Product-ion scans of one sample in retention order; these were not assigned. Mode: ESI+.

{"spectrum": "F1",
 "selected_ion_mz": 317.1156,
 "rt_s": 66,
 "peakList": [[98.9751, 3], [109.1043, 4], [141.1265, 2], [149.1324, 2], [196.9610, 3], [208.1776, 2], [245.2226, 5], [246.2265, 10], [254.2578, 5], [256.9647, 11], [264.2360, 11], [264.2535, 2], [281.2441, 16], [282.2514, 72], [299.1785, 5], [299.2548, 6], [300.2624, 43], [317.1152, 100]]}

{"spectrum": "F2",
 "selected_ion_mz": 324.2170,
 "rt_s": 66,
 "peakList": [[57.0698, 2], [88.1145, 2], [113.0558, 3], [139.0402, 2], [149.0231, 48], [191.1114, 2], [205.0854, 19], [265.1350, 5], [271.1869, 2], [279.0932, 7], [279.1555, 42], [306.2061, 2], [307.1306, 1], [307.1789, 2], [307.2542, 5], [324.2210, 100]]}

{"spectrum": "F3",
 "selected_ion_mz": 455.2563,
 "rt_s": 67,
 "peakList": [[59.0619, 31], [135.0813, 1], [373.3219, 1], [391.3642, 1], [397.1985, 1], [401.3410, 3], [402.3322, 1], [419.3491, 5], [420.3212, 2], [437.3466, 2], [437.3697, 1], [438.2454, 1], [446.8338, 4], [455.2509, 100]]}

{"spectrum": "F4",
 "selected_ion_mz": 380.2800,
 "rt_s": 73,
 "peakList": [[60.0826, 4], [101.0633, 3], [102.1280, 100], [133.0603, 3], [149.0243, 6], [159.1197, 3], [188.1191, 5], [251.0474, 6], [256.9632, 3], [279.0819, 4], [289.1255, 2], [338.9987, 2], [345.1764, 3], [362.3198, 7], [363.2364, 13], [363.2863, 3], [363.3055, 3], [380.2816, 41]]}

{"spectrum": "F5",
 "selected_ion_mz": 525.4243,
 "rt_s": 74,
 "peakList": [[59.0629, 21], [111.0929, 6], [129.0990, 2], [137.1335, 1], [331.2720, 2], [337.1990, 3], [453.7710, 4], [465.2885, 2], [466.2672, 2], [472.3717, 3], [490.3529, 1], [490.3754, 2], [507.3549, 4], [507.3793, 8], [508.3735, 2], [516.8539, 3], [523.7558, 2], [525.4236, 100]]}

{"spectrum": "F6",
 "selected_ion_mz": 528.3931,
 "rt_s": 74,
 "peakList": [[217.1803, 7], [279.2325, 13], [315.2401, 7], [349.3096, 13], [351.2589, 7], [379.2731, 6], [379.2902, 7], [387.2750, 8], [393.2957, 6], [429.3715, 13], [439.3544, 11], [447.3802, 6], [457.3614, 14], [457.3778, 7], [475.3754, 47], [493.3903, 73], [511.3970, 100], [519.8835, 32]]}

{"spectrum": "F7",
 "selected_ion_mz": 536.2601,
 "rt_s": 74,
 "peakList": [[105.0704, 12], [223.1699, 10], [277.2170, 10], [339.2529, 43], [340.2552, 59], [369.2854, 10], [385.3024, 10], [393.0872, 17], [399.1788, 12], [405.2969, 20], [449.1499, 16], [465.3672, 11], [478.2012, 17], [483.3870, 24], [501.3959, 100], [519.2365, 84], [519.4050, 43], [536.2612, 48]]}

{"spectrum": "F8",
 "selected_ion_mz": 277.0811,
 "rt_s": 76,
 "peakList": [[112.9948, 10], [121.0276, 23], [139.9978, 2], [140.9908, 71], [157.0145, 3], [235.0320, 100], [277.0799, 93]]}

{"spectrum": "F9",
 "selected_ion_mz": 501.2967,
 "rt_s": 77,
 "peakList": [[59.0621, 19], [164.0035, 1], [279.2384, 1], [297.2446, 1], [338.2643, 1], [369.2659, 1], [403.3000, 1], [419.1844, 1], [447.3592, 1], [458.2360, 1], [465.3708, 2], [465.3899, 1], [466.3684, 1], [483.3752, 2], [484.3355, 1], [484.3905, 2], [499.7044, 1], [501.2964, 100]]}

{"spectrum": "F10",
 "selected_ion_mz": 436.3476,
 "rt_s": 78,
 "peakList": [[71.0862, 13], [119.0881, 18], [121.0641, 13], [133.0887, 23], [165.0865, 13], [221.1490, 18], [247.2147, 13], [285.1871, 16], [355.2983, 36], [359.2905, 41], [365.2712, 19], [373.2975, 23], [377.1283, 49], [383.2975, 72], [390.3577, 21], [401.3073, 73], [419.3151, 100], [427.7965, 70]]}

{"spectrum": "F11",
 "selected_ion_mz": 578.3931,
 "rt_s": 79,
 "peakList": [[104.1066, 2], [184.0727, 13], [502.3281, 7], [520.3408, 100], [578.3931, 16]]}

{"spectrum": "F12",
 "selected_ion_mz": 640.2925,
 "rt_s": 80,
 "peakList": [[104.1076, 3], [203.0080, 3], [262.0788, 4], [304.0245, 1], [477.1778, 3], [483.2494, 9], [499.2183, 4], [499.2418, 2], [502.3708, 3], [520.3478, 2], [537.1901, 28], [542.3232, 38], [558.2920, 36], [580.2748, 5], [587.4501, 2], [623.4685, 3], [638.3698, 2], [640.2918, 100]]}

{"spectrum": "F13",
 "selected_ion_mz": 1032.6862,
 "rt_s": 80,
 "peakList": [[483.2524, 4], [520.3412, 21], [542.3218, 97], [566.3214, 18], [1032.6855, 100]]}

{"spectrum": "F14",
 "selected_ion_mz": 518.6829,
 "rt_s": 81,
 "peakList": [[88.1113, 17], [184.0726, 100], [281.2508, 28], [455.1852, 80], [455.2050, 29], [456.1884, 24], [459.2467, 20], [465.2889, 24], [473.1892, 34], [483.3351, 17], [488.2310, 25], [488.2749, 19], [497.2597, 20], [500.3153, 43], [500.3570, 30], [500.3776, 50], [501.3365, 16], [501.3924, 16]]}

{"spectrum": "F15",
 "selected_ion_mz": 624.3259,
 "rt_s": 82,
 "peakList": [[104.1060, 2], [461.2078, 24], [483.2477, 33], [503.1879, 2], [542.3217, 91], [562.2860, 2], [564.2372, 2], [564.3033, 18], [566.3182, 4], [589.4373, 5], [607.4348, 3], [607.4573, 4], [624.3204, 100]]}

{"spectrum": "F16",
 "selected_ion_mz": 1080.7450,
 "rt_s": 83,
 "peakList": [[483.2466, 5], [542.3214, 100], [543.3253, 4], [544.3283, 3], [560.3010, 2], [566.3243, 3], [567.3265, 4], [568.3412, 2], [1080.7488, 73]]}

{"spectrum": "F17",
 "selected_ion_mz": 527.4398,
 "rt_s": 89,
 "peakList": [[59.0621, 20], [104.1072, 2], [219.1752, 2], [301.1443, 1], [385.2679, 1], [413.2307, 1], [467.1289, 1], [467.2753, 1], [468.2802, 5], [474.3707, 1], [486.3001, 1], [492.3760, 1], [497.7713, 1], [502.3362, 1], [509.4030, 1], [510.3917, 2], [525.7858, 1], [527.4407, 100]]}

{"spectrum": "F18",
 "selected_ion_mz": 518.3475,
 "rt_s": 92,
 "peakList": [[86.0981, 2], [104.1067, 3], [146.9816, 19], [313.2745, 29], [459.2486, 100], [516.6777, 3]]}

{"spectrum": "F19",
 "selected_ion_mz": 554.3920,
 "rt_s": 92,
 "peakList": [[184.0733, 25], [478.3292, 5], [496.3401, 100], [519.3992, 3], [537.4170, 3], [554.3943, 21]]}

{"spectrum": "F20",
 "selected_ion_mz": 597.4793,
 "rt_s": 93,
 "peakList": [[59.0628, 8], [184.0753, 2], [319.1170, 1], [319.2086, 1], [478.3273, 1], [496.3401, 11], [497.3494, 1], [513.1969, 1], [535.2861, 1], [537.1628, 1], [537.3460, 2], [543.4619, 1], [561.4879, 2], [567.3026, 1], [579.4845, 2], [580.4221, 1], [580.4556, 1], [597.4795, 100]]}

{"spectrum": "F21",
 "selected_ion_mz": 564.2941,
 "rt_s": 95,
 "peakList": [[119.0852, 24], [133.0663, 3], [251.1296, 3], [251.1975, 4], [279.1234, 7], [413.1973, 12], [497.3475, 3], [506.3841, 3], [511.4062, 5], [529.4260, 6], [529.4493, 4], [534.2894, 7], [547.2719, 100], [547.4443, 5], [555.8947, 3], [564.2991, 55]]}

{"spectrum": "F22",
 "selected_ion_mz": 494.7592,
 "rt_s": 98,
 "peakList": [[104.1097, 27], [165.0308, 17], [184.0694, 100], [184.0770, 18], [284.1597, 39], [375.1743, 31], [435.1815, 30], [440.3568, 23], [441.3712, 40], [458.3872, 32], [459.3377, 23], [459.3586, 29], [476.3051, 18], [476.3810, 53], [477.2112, 18], [477.2482, 18], [477.3499, 18], [477.3888, 100]]}

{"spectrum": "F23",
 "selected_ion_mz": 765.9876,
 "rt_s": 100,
 "peakList": [[459.2495, 20], [518.3224, 100], [519.3254, 4], [765.9889, 30]]}

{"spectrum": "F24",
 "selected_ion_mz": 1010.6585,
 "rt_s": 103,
 "peakList": [[459.2433, 1], [496.3441, 2], [497.3480, 1], [510.3599, 1], [518.3213, 20], [519.3370, 1], [544.3359, 3], [762.9808, 1], [926.5140, 1], [991.6965, 1], [1007.4273, 1], [1010.6493, 100]]}

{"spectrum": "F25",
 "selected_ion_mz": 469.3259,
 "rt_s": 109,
 "peakList": [[89.0614, 9], [133.0857, 12], [134.0896, 4], [177.1102, 7], [178.1223, 4], [246.1540, 5], [283.1753, 29], [284.1790, 23], [349.3493, 3], [367.3494, 6], [397.3477, 11], [405.3661, 10], [409.2213, 5], [415.3547, 42], [433.3651, 57], [451.3817, 19], [452.3654, 71], [469.3319, 100]]}

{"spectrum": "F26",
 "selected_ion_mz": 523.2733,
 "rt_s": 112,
 "peakList": [[86.0973, 4], [104.1073, 24], [105.1103, 7], [124.9994, 5], [184.0728, 100], [185.0760, 29], [258.1097, 3], [339.2916, 2], [340.2939, 7], [446.2760, 3], [504.3434, 3], [505.3492, 67], [521.6951, 6]]}

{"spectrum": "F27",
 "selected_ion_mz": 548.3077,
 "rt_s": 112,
 "peakList": [[104.1074, 1], [119.0855, 3], [124.9977, 1], [133.0651, 1], [157.1184, 1], [162.9553, 2], [184.0738, 23], [263.1287, 1], [323.2797, 1], [327.2964, 2], [407.3236, 2], [488.2094, 1], [489.2407, 17], [530.3700, 3], [530.4290, 2], [531.2775, 11], [546.6340, 1], [548.3106, 100]]}

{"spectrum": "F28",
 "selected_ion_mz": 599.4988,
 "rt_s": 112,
 "peakList": [[59.0612, 7], [219.1763, 1], [301.1570, 1], [319.1942, 11], [364.1886, 1], [470.2278, 1], [526.2824, 2], [526.3094, 1], [581.4835, 1], [597.5795, 1], [599.4919, 100]]}

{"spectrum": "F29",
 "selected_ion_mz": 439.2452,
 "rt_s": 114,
 "peakList": [[107.0863, 2], [119.0870, 4], [133.0640, 3], [135.0811, 6], [159.1176, 4], [161.1308, 3], [207.1023, 7], [263.1278, 6], [305.1755, 4], [318.1830, 2], [319.1944, 100], [320.2021, 4], [379.2185, 23], [439.2476, 96]]}

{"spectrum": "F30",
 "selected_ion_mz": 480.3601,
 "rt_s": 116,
 "peakList": [[86.0964, 3], [104.1065, 11], [124.9982, 6], [166.0605, 4], [181.0262, 8], [184.0714, 10], [240.0995, 9], [265.2484, 3], [308.2924, 8], [339.2896, 100], [419.2571, 8], [462.2958, 44], [478.8133, 3]]}

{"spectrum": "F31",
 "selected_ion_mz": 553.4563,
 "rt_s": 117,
 "peakList": [[59.0620, 12], [88.1120, 6], [133.0845, 1], [133.0992, 2], [237.1623, 1], [238.1691, 1], [413.7289, 2], [414.2357, 6], [419.1872, 5], [475.3685, 2], [493.2794, 4], [518.4073, 7], [518.4468, 2], [535.4184, 3], [536.3806, 2], [536.4128, 6], [536.4427, 7], [553.4573, 100]]}

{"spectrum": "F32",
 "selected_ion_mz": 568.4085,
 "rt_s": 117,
 "peakList": [[184.0726, 12], [492.3454, 6], [510.3570, 100], [568.4071, 20]]}

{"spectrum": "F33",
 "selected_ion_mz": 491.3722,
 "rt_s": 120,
 "peakList": [[117.0129, 2], [147.0194, 2], [165.0298, 5], [183.0418, 7], [211.1281, 11], [229.0018, 23], [239.1601, 2], [303.2253, 3], [321.2445, 2], [361.1066, 2], [379.1085, 6], [435.1687, 71], [473.3626, 2], [491.3709, 100]]}

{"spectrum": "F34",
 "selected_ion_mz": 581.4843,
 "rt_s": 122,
 "peakList": [[59.0629, 7], [184.0716, 9], [295.1055, 6], [301.1398, 21], [302.1457, 16], [303.1524, 12], [505.3681, 4], [522.3405, 5], [522.3604, 7], [523.3591, 100], [527.4495, 5], [545.4365, 3], [545.5156, 3], [563.4234, 4], [563.4753, 8], [563.4919, 4], [564.4356, 4], [581.4761, 44]]}

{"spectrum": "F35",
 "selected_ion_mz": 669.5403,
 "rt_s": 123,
 "peakList": [[59.0637, 7], [104.1045, 3], [139.1225, 8], [391.3011, 2], [493.2827, 4], [529.3458, 3], [595.2659, 6], [596.2512, 13], [596.2722, 11], [607.2573, 2], [608.3012, 7], [609.2748, 5], [609.3318, 54], [609.3982, 3], [652.3265, 84], [652.4988, 7], [665.8810, 3], [669.5468, 100]]}

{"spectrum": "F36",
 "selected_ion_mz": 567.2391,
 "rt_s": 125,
 "peakList": [[59.0627, 11], [319.1924, 2], [489.3233, 1], [507.2208, 1], [507.2828, 1], [507.3391, 4], [509.3786, 3], [513.4300, 1], [514.4315, 2], [526.2284, 2], [526.2498, 3], [531.4415, 3], [532.4321, 1], [532.4512, 2], [532.4732, 1], [549.4484, 6], [550.4690, 3], [567.2384, 100]]}

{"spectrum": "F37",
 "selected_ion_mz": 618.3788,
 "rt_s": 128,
 "peakList": [[88.1127, 33], [119.0861, 1], [531.2753, 3], [616.4113, 1], [618.3794, 100]]}

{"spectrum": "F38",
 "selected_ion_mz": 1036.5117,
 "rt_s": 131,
 "peakList": [[119.0854, 3], [397.2013, 5], [411.1818, 3], [531.2747, 100], [548.3016, 52], [1036.5125, 52]]}

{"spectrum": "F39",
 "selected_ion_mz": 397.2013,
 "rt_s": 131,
 "peakList": [[107.0880, 2], [119.0859, 50], [133.0631, 4], [135.0802, 5], [157.1001, 2], [197.1255, 3], [199.1132, 5], [207.1031, 2], [263.1276, 18], [295.1981, 10], [296.1974, 31], [315.1597, 3], [337.2277, 3], [356.2121, 4], [356.2424, 4], [379.3459, 4], [380.3347, 5], [397.2036, 100]]}

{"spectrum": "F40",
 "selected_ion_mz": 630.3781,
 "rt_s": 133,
 "peakList": [[100.1138, 4], [119.0854, 4], [133.0647, 1], [263.1293, 3], [279.2299, 1], [281.2444, 1], [297.2438, 1], [307.1204, 1], [397.2043, 2], [411.1798, 2], [416.2506, 1], [416.2774, 1], [417.2671, 2], [479.2452, 1], [531.2762, 14], [595.4901, 1], [613.5084, 2], [630.3834, 100]]}

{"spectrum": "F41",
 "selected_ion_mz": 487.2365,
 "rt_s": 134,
 "peakList": [[151.0516, 2], [179.0029, 1], [217.0983, 10], [235.1095, 22], [281.0699, 18], [406.3742, 1], [416.3641, 1], [427.2570, 1], [431.1701, 1], [434.3768, 1], [443.3223, 1], [443.3488, 1], [446.1289, 1], [452.3751, 1], [469.2054, 1], [470.3891, 1], [487.2385, 100]]}

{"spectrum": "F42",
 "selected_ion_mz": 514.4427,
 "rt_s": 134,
 "peakList": [[263.2300, 6], [319.2703, 4], [409.4043, 4], [415.3877, 6], [425.3876, 5], [433.3994, 27], [433.4275, 7], [437.3962, 16], [441.2754, 4], [443.3901, 69], [451.4157, 29], [454.1859, 16], [454.3481, 5], [455.3119, 10], [458.1557, 8], [461.4043, 62], [479.4089, 36], [497.4212, 100]]}

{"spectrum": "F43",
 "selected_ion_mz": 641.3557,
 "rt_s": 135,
 "peakList": [[111.0911, 35], [524.3757, 6], [560.4689, 7], [578.4837, 10], [581.2082, 5], [581.2422, 5], [581.3472, 13], [581.4116, 17], [583.2653, 6], [600.3933, 7], [605.2222, 5], [606.4381, 5], [606.4694, 7], [606.5056, 7], [623.4360, 6], [623.4590, 14], [639.4750, 5], [641.3481, 100]]}

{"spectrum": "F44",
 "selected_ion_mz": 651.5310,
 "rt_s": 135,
 "peakList": [[59.0625, 7], [184.0735, 5], [185.0751, 1], [219.1742, 1], [220.1838, 1], [569.2333, 1], [569.2542, 1], [591.3041, 1], [591.3907, 1], [591.4466, 1], [593.5016, 1], [607.4062, 1], [615.4609, 1], [633.4125, 1], [633.4437, 1], [634.3769, 4], [649.3658, 1], [651.5294, 100]]}

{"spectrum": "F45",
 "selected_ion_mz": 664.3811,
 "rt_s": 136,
 "peakList": [[184.0717, 20], [265.1099, 7], [295.1934, 4], [301.2133, 9], [407.2468, 5], [531.2695, 7], [535.2408, 5], [535.2572, 7], [546.3550, 22], [591.2841, 6], [604.2808, 6], [604.3649, 17], [606.4119, 6], [620.4347, 8], [629.4788, 21], [646.4348, 8], [647.3636, 100], [647.4876, 6]]}

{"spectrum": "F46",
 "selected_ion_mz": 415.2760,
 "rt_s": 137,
 "peakList": [[119.0855, 7], [295.1946, 100], [296.1928, 2], [313.2073, 5], [355.2167, 13], [355.2470, 6], [415.2812, 17]]}

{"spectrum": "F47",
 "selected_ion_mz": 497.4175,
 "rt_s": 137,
 "peakList": [[104.1073, 5], [184.0737, 33], [185.0758, 6], [199.1691, 5], [217.1746, 6], [377.1985, 100], [395.2175, 6], [396.2913, 4], [437.1382, 6], [437.2139, 11], [437.2582, 9], [443.3858, 12], [443.4038, 6], [444.3456, 7], [461.4006, 26], [479.3301, 12], [479.4152, 4], [497.4244, 48]]}

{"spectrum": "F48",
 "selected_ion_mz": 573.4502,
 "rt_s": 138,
 "peakList": [[217.0523, 7], [279.2308, 14], [287.1597, 7], [289.1951, 12], [317.1862, 14], [331.2667, 10], [387.3273, 11], [453.1842, 83], [459.3485, 20], [501.4068, 11], [513.3185, 31], [513.3428, 25], [519.4141, 7], [537.4211, 16], [537.4501, 12], [541.3914, 13], [555.4405, 100], [571.6092, 18]]}

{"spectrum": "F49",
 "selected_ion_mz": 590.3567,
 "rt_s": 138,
 "peakList": [[59.0624, 58], [60.0646, 5], [277.2144, 4], [279.2359, 7], [295.2340, 4], [303.2240, 4], [312.2628, 6], [339.2521, 6], [387.3234, 4], [401.3394, 6], [459.3414, 4], [489.3239, 5], [519.4311, 9], [537.4387, 12], [555.4420, 91], [572.4368, 5], [573.4550, 100], [573.5165, 5]]}

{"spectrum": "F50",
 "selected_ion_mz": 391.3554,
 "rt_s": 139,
 "peakList": [[57.0716, 3], [59.0624, 5], [71.0853, 2], [121.0326, 2], [149.0231, 100], [167.0345, 13], [261.1538, 3], [279.1597, 8], [391.3542, 34]]}

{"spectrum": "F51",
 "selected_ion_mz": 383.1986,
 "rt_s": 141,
 "peakList": [[83.0520, 2], [104.9930, 1], [119.0866, 6], [131.0844, 1], [147.0836, 1], [147.1145, 2], [159.0232, 2], [211.0516, 3], [215.0813, 1], [267.1219, 2], [283.1468, 1], [301.1406, 29], [301.2098, 5], [322.9986, 1], [323.1747, 1], [327.1350, 3], [365.3252, 1], [383.1996, 100]]}

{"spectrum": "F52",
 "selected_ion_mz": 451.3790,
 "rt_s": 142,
 "peakList": [[59.0641, 5], [88.1100, 6], [173.0159, 5], [173.0771, 42], [175.1481, 5], [297.2414, 7], [303.2662, 10], [378.2173, 11], [379.3284, 15], [391.3524, 33], [397.3327, 16], [397.3566, 31], [405.3759, 6], [415.3357, 30], [415.3604, 70], [416.3160, 12], [433.3704, 100], [434.1592, 20]]}

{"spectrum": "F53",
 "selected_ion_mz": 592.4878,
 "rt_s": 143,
 "peakList": [[59.0618, 3], [265.2171, 4], [277.2123, 3], [279.2302, 14], [339.2439, 3], [340.2505, 4], [389.3429, 10], [403.3571, 8], [425.3442, 3], [443.3512, 3], [461.3646, 10], [521.4380, 7], [539.4467, 15], [557.4555, 100], [574.4504, 4], [575.4659, 57]]}

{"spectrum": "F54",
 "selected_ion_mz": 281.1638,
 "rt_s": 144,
 "peakList": [[121.0293, 5], [122.0296, 5], [123.0337, 4], [149.0233, 53], [150.0258, 92], [151.0281, 100], [205.0843, 3], [206.0885, 9], [207.0898, 20], [281.1653, 34]]}

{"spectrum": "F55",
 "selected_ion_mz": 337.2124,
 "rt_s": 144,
 "peakList": [[59.0625, 100], [279.0980, 5], [337.2156, 53]]}

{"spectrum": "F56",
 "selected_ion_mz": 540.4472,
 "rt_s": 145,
 "peakList": [[89.0611, 6], [133.0860, 13], [177.1119, 6], [221.1395, 2], [239.1501, 2], [283.1772, 2], [327.2033, 53], [505.4297, 3], [523.4243, 14], [540.4490, 100]]}

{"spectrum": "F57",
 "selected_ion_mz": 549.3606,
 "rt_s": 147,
 "peakList": [[119.0852, 15], [120.0899, 6], [133.0642, 3], [263.1240, 4], [264.1300, 3], [279.1208, 2], [307.1181, 3], [397.1994, 3], [398.2026, 7], [412.1788, 3], [489.2806, 6], [489.3231, 2], [490.2915, 20], [531.2661, 2], [531.4387, 5], [532.2773, 83], [549.3578, 100]]}

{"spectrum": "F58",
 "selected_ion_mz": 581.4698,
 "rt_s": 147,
 "peakList": [[59.0638, 4], [301.1398, 11], [302.1424, 14], [303.1476, 9], [369.3505, 7], [370.3547, 26], [523.3586, 4], [524.3672, 5], [524.3972, 1], [545.4614, 1], [545.4979, 2], [546.4330, 1], [546.4557, 2], [563.4423, 3], [563.4742, 2], [563.5076, 1], [564.4614, 2], [581.4766, 100]]}

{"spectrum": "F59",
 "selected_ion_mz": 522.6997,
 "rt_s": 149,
 "peakList": [[86.0982, 6], [88.1150, 11], [104.1068, 14], [184.0733, 100], [339.2925, 9], [344.2613, 6], [392.3608, 6], [403.2095, 6], [459.2174, 7], [460.2108, 7], [468.4153, 6], [477.2311, 12], [486.3708, 11], [486.4032, 10], [504.3459, 53], [504.4130, 32], [505.2368, 16], [505.4267, 14]]}

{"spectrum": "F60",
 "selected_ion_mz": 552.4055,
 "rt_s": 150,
 "peakList": [[88.1123, 3], [104.1063, 3], [184.0716, 17], [476.2290, 2], [478.3208, 6], [492.3139, 2], [496.3401, 70], [498.4505, 2], [511.1841, 2], [517.3793, 3], [534.4501, 2], [535.4056, 2], [535.4451, 3], [550.6433, 2], [552.4017, 100]]}

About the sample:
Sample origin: Homo sapiens
Treatment: subcutaneous leptin
Method: positive mode QTOF
Clinical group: fatty liver disease (NAFLD)
Material: serum
Time: 1 month
Dataset: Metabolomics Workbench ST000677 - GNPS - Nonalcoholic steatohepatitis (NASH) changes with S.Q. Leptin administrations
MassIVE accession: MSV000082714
